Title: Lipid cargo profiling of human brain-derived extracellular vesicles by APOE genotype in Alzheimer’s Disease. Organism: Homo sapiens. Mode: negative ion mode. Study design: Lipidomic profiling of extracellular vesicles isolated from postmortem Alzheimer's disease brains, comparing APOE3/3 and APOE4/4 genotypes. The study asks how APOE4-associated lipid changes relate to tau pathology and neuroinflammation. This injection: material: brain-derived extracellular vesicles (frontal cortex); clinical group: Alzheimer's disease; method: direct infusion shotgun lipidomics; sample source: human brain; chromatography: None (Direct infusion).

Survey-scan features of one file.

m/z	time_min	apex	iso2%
581.296	3.67	5.8e4	-
702.519	3.67	5.6e4	-
625.958	3.67	5.5e4	-
637.301	3.67	5.5e4	-
841.582	3.67	5.1e4	-
777.949	3.67	4.9e4	-
745.505	3.67	4.8e4	-
706.943	3.67	4.7e4	-
737.957	3.67	4.1e4	-
824.578	3.69	7.8e4	-
817.538	3.69	5.3e4	-
615.341	3.69	4.8e4	-
777.566	3.69	4.5e4	-
696.609	3.69	4.4e4	-
778.578	3.70	1.2e5	-
573.293	3.70	1.2e5	-
767.545	3.70	1.1e5	-
762.510	3.70	1.0e5	-
734.958	3.70	8.4e4	-
747.500	3.70	7.8e4	-
576.878	3.70	7.0e4	-
842.594	3.70	6.0e4	-
746.516	3.70	5.8e4	-
661.447	3.70	5.6e4	-
739.512	3.70	5.2e4	-
722.515	3.70	4.5e4	-
808.953	3.70	3.9e4	-
973.787	3.71	1.2e5	-
847.648	3.71	1.1e5	-
600.496	3.71	6.2e4	-
601.500	3.71	5.8e4	-
724.970	3.71	4.8e4	-
575.446	3.71	4.8e4	-
585.437	3.72	1.2e5	-
574.959	3.72	1.2e5	-
773.537	3.72	1.1e5	-
588.958	3.72	1.1e5	-
817.582	3.72	1.0e5	-
863.569	3.72	1.0e5	-
621.342	3.72	9.2e4	-
